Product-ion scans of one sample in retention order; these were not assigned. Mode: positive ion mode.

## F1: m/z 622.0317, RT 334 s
BEGIN PEAKS
233.1235[14.0]
276.9676[9.5]
295.1133[13.1]
335.2247[10.6]
337.2732[15.4]
347.1493[14.5]
352.0239[11.4]
367.0450[11.5]
370.2000[9.6]
381.2395[13.7]
394.1909[14.5]
411.9782[14.2]
439.0017[11.7]
457.4179[14.8]
462.2232[9.6]
471.1914[11.4]
473.0683[15.1]
473.1861[13.3]
479.0208[9.5]
488.3109[9.3]
503.0829[10.9]
511.3154[17.6]
540.0139[16.8]
558.0121[9.9]
568.1558[9.9]
588.0562[10.0]
620.4658[12.1]
622.0316[100.0]
END PEAKS

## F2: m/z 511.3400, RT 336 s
BEGIN PEAKS
184.9808[9.9]
191.1743[9.6]
207.1415[12.8]
208.0858[24.3]
245.1814[12.6]
255.1041[11.5]
259.1637[9.8]
259.2005[11.5]
287.1146[16.8]
293.2409[11.7]
298.1279[11.0]
328.1749[10.7]
349.1598[11.5]
354.9512[9.3]
386.9800[11.4]
387.1236[10.7]
396.9895[10.9]
414.2668[9.1]
419.3328[13.1]
424.4781[11.2]
439.2496[9.8]
454.2153[10.9]
469.2154[11.8]
473.1789[10.7]
483.3063[10.1]
509.1659[10.6]
509.2934[15.0]
511.3354[100.0]
END PEAKS

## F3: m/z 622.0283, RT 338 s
BEGIN PEAKS
185.1285[24.3]
224.1174[5.9]
245.1539[6.4]
250.1581[6.9]
257.1952[6.7]
324.8114[8.1]
341.0489[8.3]
349.0329[7.9]
353.0919[5.7]
370.1217[7.8]
383.2091[7.3]
401.3147[7.9]
421.8675[6.8]
424.0821[6.7]
462.1737[9.4]
478.7634[7.5]
480.2060[6.7]
512.8675[6.4]
534.2706[6.7]
535.0607[6.6]
538.0971[6.4]
540.0169[7.2]
564.4080[5.8]
565.1904[8.4]
584.9618[6.4]
606.9403[8.0]
619.3268[8.5]
622.0260[100.0]
END PEAKS

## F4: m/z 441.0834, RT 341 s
BEGIN PEAKS
186.0796[16.3]
213.1656[14.9]
260.9629[13.4]
282.9149[10.8]
285.1160[14.2]
307.1482[11.9]
333.1122[9.7]
333.9763[18.0]
343.0150[39.3]
349.0741[14.6]
353.0146[15.7]
361.0150[16.3]
362.0378[17.1]
378.9825[9.9]
379.0342[100.0]
380.0384[24.0]
384.8937[10.3]
385.1572[11.4]
389.0909[9.1]
389.2362[10.5]
402.1778[11.6]
412.2478[12.9]
413.2279[10.2]
421.0633[11.9]
423.2329[10.8]
433.0145[15.9]
439.2695[9.6]
439.3449[10.2]
END PEAKS

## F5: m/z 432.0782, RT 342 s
BEGIN PEAKS
203.1837[15.4]
207.1182[13.6]
245.1949[21.9]
250.9489[13.8]
298.9232[18.2]
301.2155[16.1]
302.2226[14.2]
313.0045[14.7]
319.2332[14.2]
324.1144[14.9]
325.0014[100.0]
331.0237[15.6]
343.0188[41.9]
343.1150[11.9]
344.0250[18.2]
361.0281[60.4]
361.2599[13.1]
362.0203[38.4]
369.2680[12.2]
370.2041[16.6]
373.1911[19.8]
373.2797[12.2]
379.0337[80.5]
380.0396[30.3]
387.0406[14.5]
397.2734[14.7]
398.0753[12.2]
430.2534[14.9]
END PEAKS

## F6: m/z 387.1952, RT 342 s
BEGIN PEAKS
175.0171[42.9]
176.0218[9.1]
178.0635[5.4]
181.0272[8.5]
181.1199[7.5]
199.0960[13.2]
224.1028[9.6]
227.0476[24.6]
228.9077[10.2]
231.0757[36.9]
243.0812[9.0]
266.0838[10.6]
275.0668[26.0]
277.0769[8.8]
284.1058[10.6]
302.8394[6.8]
303.1410[5.4]
316.9957[5.5]
326.0271[6.6]
331.1314[100.0]
332.1316[21.0]
349.0446[5.0]
353.0307[8.3]
369.1994[7.5]
END PEAKS

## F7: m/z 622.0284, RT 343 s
BEGIN PEAKS
223.1435[11.9]
230.9717[15.4]
233.1519[12.1]
240.1349[12.4]
245.1560[15.4]
301.1431[13.4]
323.1383[15.0]
329.1038[13.4]
357.2310[13.2]
362.0179[19.5]
365.0385[14.1]
383.2405[13.5]
387.0739[13.4]
397.1300[18.7]
408.1383[22.1]
412.0978[12.1]
415.0699[12.2]
443.1752[13.5]
445.1910[25.0]
449.1235[12.8]
475.9803[14.7]
490.1582[14.1]
495.9931[19.5]
515.2720[15.0]
517.2306[14.8]
540.0044[15.8]
561.6312[13.4]
622.0216[100.0]
END PEAKS

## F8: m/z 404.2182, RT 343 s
BEGIN PEAKS
175.0151[27.1]
231.0763[17.1]
275.0676[22.6]
331.1303[100.0]
332.1332[23.5]
END PEAKS

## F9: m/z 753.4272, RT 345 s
BEGIN PEAKS
180.9803[7.7]
183.0239[6.6]
184.0733[10.5]
225.1079[7.2]
236.1066[6.6]
263.1636[6.4]
301.1764[6.5]
311.1085[7.1]
321.2054[7.3]
323.0986[6.2]
365.2259[20.4]
367.2476[100.0]
368.2450[6.4]
369.3068[11.9]
370.0663[9.5]
409.1776[20.5]
410.1790[11.0]
428.0618[8.0]
442.0115[8.8]
491.2596[7.1]
549.0538[7.3]
606.4873[6.1]
609.7521[7.3]
709.3963[6.8]
711.9666[8.3]
713.9529[7.3]
751.4139[7.8]
751.4799[6.5]
END PEAKS

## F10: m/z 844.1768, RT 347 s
BEGIN PEAKS
184.0806[6.2]
255.0702[4.4]
355.0793[30.2]
356.0867[4.5]
501.1101[13.4]
502.1199[5.5]
539.1496[5.8]
539.8101[4.1]
561.1371[100.0]
562.1308[20.3]
676.0956[4.8]
END PEAKS

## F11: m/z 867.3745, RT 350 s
BEGIN PEAKS
437.1972[16.7]
453.1670[100.0]
454.1673[34.2]
455.1672[7.9]
END PEAKS

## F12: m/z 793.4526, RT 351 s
BEGIN PEAKS
324.0862[5.2]
347.0583[5.0]
377.2378[4.1]
379.2443[29.1]
380.2613[8.1]
398.2105[4.7]
437.1924[100.0]
438.1974[67.4]
439.2092[8.6]
454.1158[6.0]
473.2154[4.1]
535.3083[5.1]
549.0482[4.4]
651.0121[4.1]
663.2393[5.3]
END PEAKS

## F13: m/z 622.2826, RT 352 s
BEGIN PEAKS
195.1257[12.0]
205.1686[13.1]
215.0579[9.8]
240.1749[21.0]
276.1951[8.4]
289.1440[9.3]
292.9903[8.4]
300.1990[8.7]
322.1822[9.3]
331.9423[10.1]
351.9652[8.4]
438.1950[17.7]
442.2230[18.4]
443.2189[13.7]
452.6757[11.2]
464.2626[10.1]
475.0327[8.8]
502.2419[34.6]
503.2303[22.4]
511.2208[9.1]
540.0002[14.1]
562.2650[100.0]
563.2583[11.1]
583.0635[8.7]
590.3794[8.6]
618.0382[10.4]
619.4059[9.4]
622.2781[89.5]
END PEAKS

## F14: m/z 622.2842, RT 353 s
BEGIN PEAKS
231.0134[18.1]
240.1785[33.8]
243.1859[19.1]
247.1366[19.1]
262.1614[18.4]
287.1164[18.4]
290.0044[22.2]
306.7216[19.5]
320.0397[20.4]
325.0691[18.6]
336.1221[17.0]
363.1551[21.5]
382.1950[25.2]
383.2006[30.4]
399.1321[17.9]
419.1070[18.8]
437.1903[33.8]
442.2200[20.2]
480.1882[17.2]
487.1388[20.2]
502.2398[64.4]
505.2092[25.6]
540.0035[57.2]
543.2615[18.8]
562.2668[100.0]
563.2662[67.1]
564.2968[18.8]
622.2885[96.7]
END PEAKS

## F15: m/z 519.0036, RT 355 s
BEGIN PEAKS
179.1415[11.3]
184.0748[100.0]
185.0871[12.2]
186.0725[16.6]
207.0579[13.8]
217.1174[10.2]
262.1046[14.0]
277.1427[14.4]
305.1893[10.5]
330.1192[13.6]
336.1865[20.1]
345.1779[13.6]
351.2548[14.6]
353.1824[18.2]
358.1639[14.9]
382.2102[11.4]
403.0410[11.1]
405.1603[16.0]
423.0165[10.0]
427.0816[14.1]
433.0702[10.5]
439.2819[11.3]
459.3524[15.2]
480.3100[13.0]
481.1266[16.3]
500.3301[13.2]
517.3052[10.2]
517.3544[18.8]
END PEAKS

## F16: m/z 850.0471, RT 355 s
BEGIN PEAKS
184.0731[16.3]
196.1262[9.0]
264.0788[9.0]
281.0999[11.4]
281.1383[20.6]
288.9132[10.2]
295.1610[12.7]
306.1820[10.6]
307.1906[11.1]
333.2448[13.0]
361.2665[9.2]
376.9645[9.7]
391.2418[8.3]
416.2038[8.8]
437.1880[73.1]
438.1928[18.4]
461.0790[10.0]
469.1636[8.4]
481.2416[11.5]
486.5921[13.6]
501.1085[8.7]
579.2048[9.0]
787.4481[10.6]
798.6734[13.2]
807.9974[100.0]
808.3469[14.8]
809.0038[21.4]
827.1086[10.0]
END PEAKS

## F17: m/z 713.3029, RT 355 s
BEGIN PEAKS
197.1402[17.6]
201.1227[16.2]
213.1608[17.0]
232.9753[15.0]
271.1683[20.8]
334.1339[19.2]
366.0737[15.6]
371.1787[17.0]
413.2240[19.6]
428.1980[15.8]
430.9663[15.4]
437.1985[17.6]
452.1589[15.2]
473.2264[31.7]
479.6876[21.4]
515.6506[18.8]
516.4747[27.2]
524.4814[16.4]
534.2372[27.7]
557.3290[20.6]
558.7067[15.8]
568.8718[16.8]
593.2372[30.5]
625.0140[17.4]
653.2756[77.5]
654.2800[39.1]
697.3983[15.8]
713.2993[100.0]
END PEAKS

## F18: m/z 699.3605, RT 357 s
BEGIN PEAKS
172.1213[4.0]
181.0550[4.3]
184.0757[6.1]
239.0891[4.0]
279.2304[4.0]
283.2312[4.8]
296.0476[4.7]
327.1544[4.3]
332.1259[4.4]
358.1664[4.6]
365.1265[3.5]
368.1505[5.0]
394.2570[4.8]
397.1303[5.0]
410.6519[3.8]
433.1741[4.8]
441.1858[3.9]
488.1776[4.6]
492.3007[4.2]
505.0479[3.6]
525.4961[3.6]
537.2864[6.7]
562.2895[3.5]
575.0714[3.9]
636.3419[4.3]
662.9797[4.9]
695.4053[7.0]
699.3568[100.0]
END PEAKS

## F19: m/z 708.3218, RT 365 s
BEGIN PEAKS
184.0798[14.8]
194.1136[11.9]
209.1109[10.7]
239.1439[10.4]
279.2267[11.2]
337.0948[17.9]
363.0937[17.2]
363.9569[12.7]
364.2226[10.4]
365.0919[12.5]
386.1449[11.0]
395.1017[10.9]
411.0555[12.4]
468.2341[11.2]
489.1617[15.2]
489.3359[12.8]
520.3134[12.8]
524.5110[10.9]
538.7410[10.5]
563.2457[10.8]
572.7780[11.0]
588.2805[21.3]
648.2940[75.6]
649.3253[30.0]
650.3010[13.2]
651.3199[16.8]
676.3802[12.7]
708.3209[100.0]
END PEAKS

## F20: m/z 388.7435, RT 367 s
BEGIN PEAKS
184.0747[100.0]
185.1165[18.9]
190.1224[12.6]
195.1184[14.5]
200.0303[7.0]
212.1310[21.6]
225.1247[10.0]
230.0775[10.2]
241.0177[10.5]
241.1951[11.6]
246.1355[8.4]
257.1382[15.7]
265.0841[10.7]
307.1844[8.6]
311.0630[8.4]
313.2114[9.9]
337.1570[10.8]
344.3131[10.3]
372.2246[8.9]
372.3220[11.9]
END PEAKS

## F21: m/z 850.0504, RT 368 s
BEGIN PEAKS
184.0713[65.6]
191.1103[9.9]
290.0477[13.5]
299.2600[10.6]
303.2055[11.8]
337.0984[12.2]
360.0366[12.7]
437.1055[11.2]
457.7994[12.7]
465.3121[12.3]
502.1212[14.5]
506.2771[10.1]
507.1980[11.0]
543.0901[10.1]
543.3757[11.3]
549.4918[11.3]
549.7198[12.3]
605.7126[10.2]
623.0682[10.8]
641.3986[14.1]
693.2200[11.5]
784.2384[12.2]
792.0668[11.1]
797.5562[11.7]
808.0005[100.0]
808.9990[35.1]
810.0152[11.1]
834.0049[9.8]
END PEAKS

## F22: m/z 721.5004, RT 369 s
BEGIN PEAKS
184.0738[47.9]
207.2102[12.9]
218.0448[16.1]
219.0139[12.2]
224.0830[15.2]
247.9827[12.5]
283.0585[13.5]
307.1873[12.5]
325.2770[16.9]
333.2375[14.2]
365.8691[12.7]
371.2428[11.9]
380.9736[13.3]
398.2003[16.7]
415.1639[11.3]
419.9112[12.9]
437.0751[13.9]
441.1915[11.5]
449.2762[18.1]
505.1681[13.9]
529.1730[11.5]
549.4863[100.0]
550.4831[24.8]
551.4983[39.1]
552.4990[13.3]
560.2443[13.6]
580.2141[13.7]
581.2388[11.9]
END PEAKS

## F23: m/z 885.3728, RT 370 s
BEGIN PEAKS
293.2154[6.5]
316.9290[8.3]
320.1790[7.1]
337.1110[10.9]
383.2572[6.4]
389.0879[7.0]
413.3071[6.3]
420.2566[7.2]
465.0596[8.1]
499.2501[6.3]
508.2832[6.6]
517.3118[7.2]
531.3246[7.6]
563.5105[7.4]
586.2022[9.9]
613.0842[9.2]
653.2995[8.3]
666.3515[7.7]
668.4079[7.5]
684.3358[8.7]
766.3448[10.0]
769.4088[6.7]
795.7632[9.4]
825.3446[23.7]
826.3571[10.1]
827.3486[7.1]
854.3460[9.7]
885.3685[100.0]
END PEAKS

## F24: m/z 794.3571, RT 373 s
BEGIN PEAKS
287.0458[6.2]
292.2025[15.8]
307.1919[11.3]
314.0807[9.0]
325.2373[11.4]
327.1592[8.2]
337.1232[7.4]
337.2768[6.3]
416.2197[12.2]
433.2348[7.0]
437.2065[10.1]
485.1656[7.8]
485.3275[6.2]
507.3224[6.3]
519.1158[7.6]
525.3049[7.6]
542.3172[6.8]
603.2739[8.8]
638.9684[7.4]
647.3407[7.1]
674.3124[18.7]
675.3103[10.4]
679.0867[6.5]
679.3129[6.2]
683.8965[7.4]
734.3376[62.4]
735.3405[21.8]
794.3502[100.0]
END PEAKS

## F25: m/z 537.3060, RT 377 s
BEGIN PEAKS
187.1489[8.6]
212.1090[6.1]
219.1136[7.7]
233.1098[10.6]
240.1069[10.3]
249.0685[9.6]
255.0994[7.0]
299.1214[7.7]
302.0908[6.3]
317.2846[6.5]
329.1345[8.3]
338.2758[7.9]
352.0324[9.9]
368.3421[7.5]
373.2278[9.0]
388.2582[9.3]
406.0961[11.1]
410.3278[7.6]
417.1889[11.1]
429.0964[9.1]
462.3252[8.2]
478.1827[11.2]
479.1823[8.4]
486.2702[8.8]
493.1176[12.8]
534.3900[8.6]
535.3245[6.6]
537.3005[100.0]
END PEAKS

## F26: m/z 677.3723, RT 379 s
BEGIN PEAKS
181.1519[12.3]
206.1327[8.9]
211.0635[8.8]
217.1663[8.9]
228.1676[13.3]
250.1319[11.2]
261.1892[11.3]
263.0306[11.4]
277.2153[11.4]
286.1784[10.8]
292.9985[14.8]
297.2433[10.4]
382.2567[9.4]
494.7205[10.1]
505.3519[10.3]
508.7165[8.9]
513.1245[9.3]
515.3178[21.1]
538.1649[9.7]
555.2908[10.7]
567.1853[10.9]
618.3380[9.2]
643.8110[9.2]
645.3360[10.3]
661.3020[10.5]
675.3516[45.4]
675.4235[21.7]
677.3663[100.0]
END PEAKS

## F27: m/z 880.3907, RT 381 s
BEGIN PEAKS
184.0768[23.7]
185.0700[7.7]
235.1439[5.3]
240.1785[5.4]
320.0782[4.9]
365.1568[7.0]
366.2566[6.0]
392.2066[6.4]
397.0227[6.2]
402.9814[4.9]
488.2148[9.0]
489.3067[4.8]
491.3328[4.7]
499.0825[6.7]
514.3069[4.8]
555.3360[4.7]
557.3500[4.9]
561.0270[4.8]
696.4336[5.8]
760.3476[5.3]
761.8917[6.1]
788.8570[5.6]
820.3684[33.7]
820.5144[5.5]
820.7474[5.2]
821.3581[11.3]
822.3888[6.2]
880.3955[100.0]
END PEAKS

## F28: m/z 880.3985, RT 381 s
BEGIN PEAKS
184.0725[21.9]
209.0838[7.7]
219.1556[7.7]
225.1253[6.6]
318.2256[9.8]
349.2295[12.6]
374.1827[11.2]
378.2275[6.8]
379.2552[6.9]
438.9294[7.0]
483.2455[7.5]
511.8715[7.0]
582.3267[7.7]
593.9779[8.3]
600.5228[7.0]
634.3630[7.5]
699.7293[6.7]
724.5039[7.2]
747.4657[6.4]
786.0485[6.7]
820.3782[31.7]
821.3850[15.4]
833.4825[7.6]
845.4692[8.9]
860.5372[8.3]
876.5742[7.7]
877.4583[6.8]
880.3918[100.0]
END PEAKS

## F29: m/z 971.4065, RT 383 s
BEGIN PEAKS
218.1272[11.0]
221.0083[12.4]
246.1722[11.7]
291.1898[13.0]
313.2718[11.0]
336.2165[12.1]
373.2050[17.3]
395.2513[11.7]
435.2706[12.4]
437.1667[12.6]
454.1322[11.4]
495.2774[11.2]
513.3176[16.9]
551.1534[15.2]
563.2771[16.9]
577.3256[11.7]
621.2306[11.5]
681.2582[11.0]
749.4088[14.9]
757.2646[12.6]
764.4128[12.1]
810.5087[12.9]
823.2697[13.5]
836.3335[12.6]
837.9772[14.9]
911.3904[24.8]
912.4072[18.7]
971.4094[100.0]
END PEAKS

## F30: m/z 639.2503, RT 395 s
BEGIN PEAKS
184.0758[38.5]
209.0909[27.7]
210.9647[33.4]
217.0900[43.9]
234.1233[35.6]
246.1439[33.1]
311.1528[32.7]
319.1625[30.9]
341.2047[90.9]
359.0677[28.8]
392.1744[38.1]
394.2943[36.3]
404.2743[32.0]
422.2322[33.1]
455.2822[35.6]
517.3216[29.5]
561.2157[100.0]
562.3356[29.8]
563.2038[38.1]
572.3260[28.4]
579.2300[29.1]
588.4811[33.1]
589.4861[33.4]
621.2527[39.9]
622.2460[53.9]
637.2358[28.4]
637.3264[28.1]
637.3550[32.0]
END PEAKS

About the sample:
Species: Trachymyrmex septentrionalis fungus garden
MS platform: maXis
This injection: method: C18 reversed phase, ESI, maXis Q-TOF; material: fungus garden; extract: dichloromethane/methanol
Title: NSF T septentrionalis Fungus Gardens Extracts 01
